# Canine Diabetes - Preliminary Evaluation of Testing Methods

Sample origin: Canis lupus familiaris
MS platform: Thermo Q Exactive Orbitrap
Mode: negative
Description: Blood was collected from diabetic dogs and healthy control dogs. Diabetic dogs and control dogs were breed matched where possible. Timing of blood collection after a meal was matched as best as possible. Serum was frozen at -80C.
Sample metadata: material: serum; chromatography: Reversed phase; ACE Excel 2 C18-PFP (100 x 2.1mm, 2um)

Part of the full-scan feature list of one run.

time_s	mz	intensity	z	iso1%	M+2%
384	220.0649	9.8e4	-	-	-
385	161.0456	2.5e5	1	8	-
385	89.0239	2.9e5	-	-	-
386	92.0250	2.1e5	1	6	-
386	257.0779	8.8e4	-	-	-
388	294.0657	7.4e4	1	29	-
388	202.0180	1.5e5	1	9	-
389	246.0731	5.9e5	1	9	-
389	282.0498	4.3e5	1	8	32
389	336.0686	1.2e5	-	-	-
389	87.0195	7.5e4	-	-	-
389	360.0659	1.2e5	1	12	-
389	253.0830	5.8e5	1	11	-
389	190.0510	5.7e5	1	10	-
389	275.0651	3.1e5	1	13	-
389	337.0354	9.3e4	-	-	-
389	236.0565	8.8e4	-	-	-
389	209.0931	7.6e4	-	-	-
390	249.0073	3.5e5	1	10	4
390	173.0455	2.8e5	1	7	-
390	127.0150	1.5e5	-	-	-
391	92.0250	2.1e5	1	7	-
391	86.0244	7.6e4	-	-	-
392	156.0667	9.3e4	-	-	-
393	204.1241	1.4e5	1	11	-
393	240.1008	1.2e5	1	10	30
393	88.9655	9.2e4	-	-	-
393	161.0456	1.7e5	-	-	-
393	205.0718	7.5e4	-	-	-
394	92.0067	1.6e5	-	-	-
394	161.0819	2.2e5	1	9	-
394	283.0684	7.4e4	-	-	-
395	84.0087	4.8e5	-	-	-
395	98.0245	2.3e5	-	-	-
395	92.0250	2.1e5	-	-	-
395	99.0197	1.6e5	-	-	-
395	303.0833	1.4e5	1	13	-
395	293.0546	1.1e5	1	12	37
396	131.0351	7.8e4	-	-	-
396	92.0067	1.7e5	-	-	-
397	301.0564	8.0e4	1	25	-
397	188.0929	8.5e4	-	-	-
397	169.0982	3.6e5	1	8	-
397	89.0101	8.7e4	-	-	-
397	308.0987	7.3e4	-	-	-
398	142.0873	2.7e5	1	8	-
398	286.0909	7.3e4	-	-	-
399	346.0602	1.3e5	-	-	-
399	320.0445	1.8e5	1	13	-
401	149.0279	1.6e5	-	-	-
401	281.0890	1.3e5	-	-	-
401	289.0865	1.0e5	1	17	-
402	250.9689	1.3e5	-	-	-
402	96.0088	1.1e5	-	-	-
402	153.0306	1.0e5	-	-	-
403	113.0356	2.4e5	-	-	-
403	92.0067	1.7e5	-	-	-
403	296.0999	1.0e5	1	15	-
404	327.0946	2.9e5	1	14	-
404	317.0656	1.1e5	-	-	-
404	225.0881	2.8e5	1	13	-
404	130.0874	7.9e4	-	-	-
404	365.1354	7.8e4	1	20	-
405	92.0250	2.2e5	-	-	-
405	92.0067	1.9e5	-	-	-
405	315.0833	1.1e5	1	8	-
405	361.0889	8.1e4	1	21	-
405	143.0714	1.9e5	-	-	-
407	265.0827	7.7e4	-	-	-
407	96.0088	1.0e5	-	-	-
408	261.9848	3.5e5	1	11	10
408	141.0307	2.8e5	-	-	-
408	125.0357	2.0e5	-	-	-
408	276.9553	7.8e4	-	-	-
408	235.0724	2.3e5	1	16	-
408	217.9891	1.7e5	-	-	-
408	348.9550	8.1e4	-	-	-
408	330.9741	1.3e5	1	12	-
408	286.9843	3.1e5	-	-	-
408	330.0943	2.7e5	1	15	-
409	284.0887	3.6e5	1	13	-
409	92.0067	1.8e5	-	-	-
409	250.9689	1.3e5	-	-	-
409	199.0071	1.1e5	-	-	-
410	92.0250	1.9e5	-	-	-
410	157.0506	2.4e5	-	-	-
410	97.0404	8.3e4	-	-	-
410	290.0341	2.3e5	1	12	-
410	245.1141	1.1e5	-	-	-
411	186.0771	8.5e4	-	-	-
411	131.0714	2.6e5	-	-	-
411	230.9968	9.0e4	-	-	-
411	159.0664	8.5e4	-	-	-
411	219.0876	7.5e4	-	-	-
412	197.0431	3.7e5	-	-	-
412	178.9772	8.9e4	-	-	-
412	288.0183	2.1e5	1	12	5
412	187.0142	8.3e4	-	-	-
412	92.0067	1.8e5	-	-	-
412	259.0134	1.1e5	-	-	-
412	176.0644	1.0e5	-	-	-
412	182.0459	7.2e4	-	-	-
413	233.0123	2.7e5	1	8	-
413	291.0181	1.3e5	-	-	-
413	317.0504	7.6e4	-	-	-
414	206.0458	2.2e5	-	-	-
414	219.0774	7.8e4	-	-	-
414	193.0540	9.0e4	-	-	-
415	92.0250	1.9e5	-	-	-
415	127.0402	1.4e5	-	-	-
415	95.0247	7.5e4	-	-	-
415	218.0493	9.5e4	-	-	-
416	92.0250	2.0e5	-	-	-
416	190.0511	1.5e5	-	-	-
416	121.0296	1.9e5	-	-	-
416	129.0307	1.1e5	-	-	-
416	249.0380	7.7e4	-	-	-
417	176.0388	2.3e5	-	-	-
417	92.0067	1.7e5	-	-	-
418	229.1193	5.6e5	1	12	-
418	123.0201	1.3e5	-	-	-
418	174.0561	9.0e4	-	-	-
418	143.0462	7.9e4	-	-	-
418	127.0514	9.4e4	-	-	-
418	180.0415	7.6e4	-	-	-
418	309.1090	1.0e5	1	20	-
420	190.9822	9.3e4	-	-	-
422	111.0200	1.8e5	-	-	-
422	107.0250	1.6e5	-	-	-
422	155.0463	8.4e4	-	-	-
422	310.1157	2.3e5	1	15	-
422	92.0067	1.8e5	-	-	-
422	189.9900	1.3e5	1	20	-
422	167.0326	1.6e5	-	-	-
422	213.0381	9.9e4	-	-	-
422	229.0029	8.9e4	-	-	-
424	180.0666	9.4e4	-	-	-
424	276.0488	2.3e5	1	12	-
425	275.0885	2.0e5	1	11	-
426	226.0698	1.1e5	-	-	-
426	227.1037	1.7e5	1	11	-
426	233.0123	1.2e5	1	9	-
427	229.9763	1.3e5	-	-	-
427	162.0231	1.1e5	1	12	-
427	259.0756	1.0e5	1	18	-
427	232.9761	4.0e5	1	9	5
428	165.0227	2.3e5	-	-	-
428	92.0067	1.7e5	-	-	-
428	284.0347	3.1e5	1	11	-
428	176.0750	2.7e5	1	10	5
428	245.1142	1.6e5	1	12	-
428	108.0202	1.1e5	-	-	-
428	122.0362	1.8e5	-	-	-
429	218.9968	9.1e4	-	-	-
429	259.1299	1.9e5	1	11	-
430	357.0826	8.7e4	1	20	-
430	203.0020	3.3e5	-	-	-
430	321.1071	1.2e5	1	16	-
431	302.0679	1.5e5	1	11	-
431	92.0067	1.8e5	-	-	-
431	279.1019	1.3e5	1	12	-
431	229.1556	1.3e5	1	11	-
432	233.0125	2.7e5	1	10	5
432	283.0394	7.5e4	-	-	-
432	199.0613	9.2e4	-	-	-
432	89.0240	2.5e5	-	-	-
432	245.1141	7.6e4	-	-	-
433	219.0874	3.0e5	1	9	-
434	157.0506	1.3e5	-	-	-
434	285.0050	2.8e5	1	10	4
434	274.9762	8.9e4	-	-	-
434	261.0073	2.4e5	1	10	-
434	144.0666	7.3e4	-	-	-
435	92.0067	1.7e5	-	-	-
435	248.0961	8.5e4	-	-	-
436	232.9761	1.7e5	1	9	-
436	227.9972	7.3e4	-	-	-
436	190.0544	3.6e5	1	14	4
436	324.0725	1.4e5	1	14	-
436	230.9968	1.1e5	-	-	-
437	92.0250	1.5e5	-	-	-
437	171.0123	9.4e4	-	-	-
437	125.9000	9.6e4	-	-	-
438	136.8629	2.2e5	-	-	-
438	130.0874	8.9e4	-	-	-
438	187.0612	1.3e5	-	-	-
438	99.0449	2.8e5	1	5	-
438	143.0713	1.2e5	-	-	-
439	143.0350	1.8e5	-	-	-
439	123.9021	1.6e5	-	-	-
439	140.0466	9.0e4	-	-	-
439	128.0354	7.2e4	-	-	-
440	93.0336	3.8e5	1	7	-
440	92.0250	1.5e5	-	-	-
440	157.0506	8.0e4	-	-	-
440	216.9811	4.4e5	1	10	5
440	79.9564	1.3e5	-	-	-
440	281.1119	1.1e5	-	-	-
441	98.0245	1.6e5	-	-	-
441	161.0823	1.5e5	-	-	-
441	79.9565	2.1e5	-	-	-
441	257.9690	7.7e4	-	-	-
442	93.0336	6.1e5	-	-	-
442	230.9492	2.8e5	-	-	-
442	284.9686	2.5e5	-	-	-
442	308.9663	2.5e5	1	11	-
442	292.9207	7.1e4	-	-	-
442	302.9492	4.2e5	1	9	5
442	370.9370	1.2e5	-	-	-
442	249.0074	8.4e4	-	-	-
442	173.2272	7.5e4	-	-	-
442	392.0476	7.1e4	1	15	-
442	172.7522	7.9e4	-	-	-
442	89.9910	1.4e5	-	-	-
442	125.0245	1.1e5	-	-	-
442	241.9824	8.2e4	-	-	-
442	227.9968	8.2e4	-	-	-
443	324.0724	1.7e5	1	19	-
443	277.0023	1.5e5	1	6	-
443	232.9463	1.2e5	-	-	-
443	253.1196	8.1e4	-	-	-
443	212.0023	5.9e5	1	9	5
443	164.8362	1.8e5	-	-	-
443	262.9868	1.3e5	-	-	-
444	211.0612	6.3e5	1	12	-
444	215.0561	3.4e5	1	10	-
444	172.9409	9.5e4	-	-	-
444	365.1353	7.6e4	-	-	-
445	306.0054	9.3e4	1	20	-
445	197.0431	5.8e5	-	-	-
445	164.9476	8.0e4	-	-	-
445	217.0176	2.9e5	1	12	-
445	230.9967	1.2e5	-	-	-
445	251.1035	9.9e4	-	-	-
445	190.0546	9.0e4	-	-	-
446	259.0134	1.9e5	1	11	-
446	187.0144	1.1e5	-	-	-
446	124.0405	7.8e4	-	-	-
446	131.0714	6.3e5	1	7	-
446	246.0770	1.7e5	1	17	-
446	202.0874	1.7e5	1	21	8
446	332.1503	1.4e5	1	21	-
446	110.0247	1.2e5	-	-	-
446	146.9386	3.0e5	-	-	-
447	134.0361	7.5e4	-	-	-
447	203.9971	2.8e5	1	7	5
447	151.0401	2.7e5	-	-	-
447	109.0407	1.9e5	-	-	-
447	98.0245	1.7e5	-	-	-
447	136.0517	1.3e5	-	-	-
447	110.0359	8.0e4	-	-	-
447	221.0931	9.6e4	-	-	-
447	124.0517	7.8e4	-	-	-
448	204.0300	1.7e5	1	11	-
448	247.0281	1.5e5	1	11	-
448	299.0708	1.3e5	1	16	-
448	230.1033	2.2e5	1	11	-
448	239.0093	2.0e5	-	-	-
448	311.0086	2.0e5	1	15	7
448	317.0254	1.3e5	1	13	-
448	385.0904	7.7e4	-	-	-
448	293.0281	7.6e4	-	-	-
448	135.0450	7.1e4	-	-	-
449	167.0385	9.3e4	-	-	-
449	202.1085	9.3e4	-	-	-
451	175.9594	1.6e5	-	-	-
451	295.0912	8.4e4	-	-	-
451	190.9285	4.3e5	-	-	-
451	411.1268	1.9e5	1	17	-
451	195.1139	1.1e5	-	-	-
451	216.0666	8.5e4	-	-	-
451	230.9968	4.2e5	1	9	4
452	208.0616	3.3e5	-	-	-
452	304.9141	1.2e5	-	-	-
452	232.9147	9.2e4	-	-	-
452	234.9740	6.0e5	1	8	9
453	282.9894	1.4e5	1	11	-
453	180.8997	8.2e4	-	-	-
453	164.9273	4.9e5	1	3	-
453	157.0506	3.5e5	1	7	-
453	172.0406	1.5e5	-	-	-
453	170.8710	9.1e4	-	-	-
454	160.8421	5.8e5	1	3	90
454	172.0980	1.8e5	-	-	-
454	169.0507	8.0e4	-	-	-
454	178.9490	8.8e4	-	-	-
454	246.9918	6.3e5	1	8	5
454	144.0456	2.4e5	-	-	-
454	166.9243	1.6e5	-	-	-
454	158.9786	1.5e5	-	-	-
454	222.0771	5.2e5	1	11	-
454	362.0915	1.1e5	1	16	-
454	310.9313	9.2e4	-	-	-
455	242.9434	4.4e5	-	-	-
455	131.0714	5.0e5	1	8	-
455	248.9604	1.2e5	-	-	-
456	295.0912	1.8e5	1	13	-
456	106.0409	3.1e5	-	-	-
456	188.0930	1.8e5	1	9	-
456	245.1029	1.1e5	-	-	-
456	119.9471	7.6e4	-	-	-
456	156.0666	1.4e5	-	-	-
456	170.0823	9.9e4	-	-	-
456	259.1084	9.2e4	-	-	-
456	311.0749	8.4e4	-	-	-
457	220.9395	3.7e5	1	9	-
457	249.0073	2.6e5	-	-	-
457	145.0508	2.3e5	-	-	-
457	152.0466	2.1e5	-	-	-
457	291.0542	1.8e5	-	-	-
457	336.0595	1.2e5	1	28	-
457	247.0279	1.0e5	-	-	-
457	264.0606	8.7e4	-	-	-
457	168.0668	7.9e4	-	-	-
457	175.0612	1.4e5	-	-	-
457	116.0353	1.2e5	-	-	-
457	278.1057	8.3e4	-	-	-
457	210.9721	8.2e4	-	-	-
457	377.0301	7.3e4	-	-	-
457	165.0193	3.9e5	-	-	-
457	188.9865	2.7e5	-	-	-
457	243.0619	1.6e5	-	-	-
457	413.2101	1.5e5	1	40	-
457	252.1067	1.5e5	1	23	-
457	301.0595	1.1e5	-	-	-
457	346.0601	1.0e5	-	-	-
457	242.0781	9.8e4	-	-	-
457	225.0629	9.6e4	-	-	-
457	251.0184	9.5e4	-	-	-
457	74.0238	9.3e4	-	-	-
457	500.1604	9.0e4	1	31	-
457	218.9972	8.0e4	-	-	-
457	82.9537	7.7e4	-	-	-
457	658.2455	7.7e4	1	63	-
457	173.9949	7.5e4	-	-	-
457	239.0593	6.1e5	1	12	37
457	116.0503	3.5e5	-	-	-
457	497.1415	2.9e5	1	26	-
457	649.2095	2.6e5	1	34	11
457	132.9951	2.2e5	-	-	-
457	494.1438	1.9e5	-	-	-
457	263.0384	1.8e5	1	15	-
457	655.2253	1.5e5	1	43	10
457	652.2284	1.2e5	1	39	-
457	181.0000	1.0e5	-	-	-
457	665.1822	9.9e4	1	57	-
457	82.9715	8.7e4	-	-	-
457	358.1874	8.5e4	-	-	-
457	717.1975	8.2e4	-	-	-
457	507.0976	7.8e4	1	34	-
457	435.1923	7.4e4	-	-	-
457	133.0143	4.8e5	-	-	-
457	201.0672	1.5e5	-	-	-
457	216.9813	1.3e5	-	-	-
457	117.0193	1.2e5	-	-	-
457	279.0987	1.1e5	1	24	-
457	205.0957	1.1e5	-	-	-
457	323.0413	9.1e4	-	-	-
457	94.9805	9.0e4	-	-	-
458	219.0777	1.1e5	-	-	-
458	118.9986	8.5e4	-	-	-
458	303.0300	7.7e4	-	-	-
458	261.0411	6.3e5	1	14	-
458	187.0613	1.5e5	-	-	-
458	347.1103	9.0e4	-	-	-
458	173.0454	2.0e5	-	-	-
458	231.0877	7.4e4	-	-	-
458	136.0403	1.1e5	-	-	-
458	175.0250	1.1e5	-	-	-
458	113.0243	9.9e4	-	-	-
458	339.0573	3.1e5	-	-	-
458	173.0930	1.7e5	-	-	-
458	97.0041	1.7e5	-	-	-
458	130.0874	1.6e5	-	-	-
458	258.0982	1.3e5	-	-	-
458	202.0720	1.2e5	-	-	-
458	349.0126	1.2e5	1	20	-
458	275.0233	1.1e5	-	-	-
458	323.0119	1.1e5	-	-	-
458	380.0604	8.7e4	-	-	-
458	344.0807	7.2e4	-	-	-
459	401.0277	1.1e5	1	19	-
459	215.9973	8.4e4	-	-	-
459	329.0292	7.7e4	-	-	-
459	89.0240	2.5e5	-	-	-
460	261.0073	9.5e4	1	11	-
460	286.0026	3.8e5	1	13	5
460	269.0666	3.5e5	1	12	-
461	144.0454	5.2e5	-	-	-
461	172.0405	2.5e5	-	-	-
461	190.0509	1.8e5	-	-	-
461	317.9931	9.7e4	1	16	-
461	226.0276	7.4e4	-	-	-
461	256.0227	3.2e5	1	10	-
461	245.9939	9.3e4	-	-	-
461	245.1029	8.2e4	-	-	-
461	172.9410	7.1e4	-	-	-
461	223.1088	4.5e5	1	12	-
461	259.1085	3.7e5	1	16	-
461	217.0176	7.6e4	-	-	-
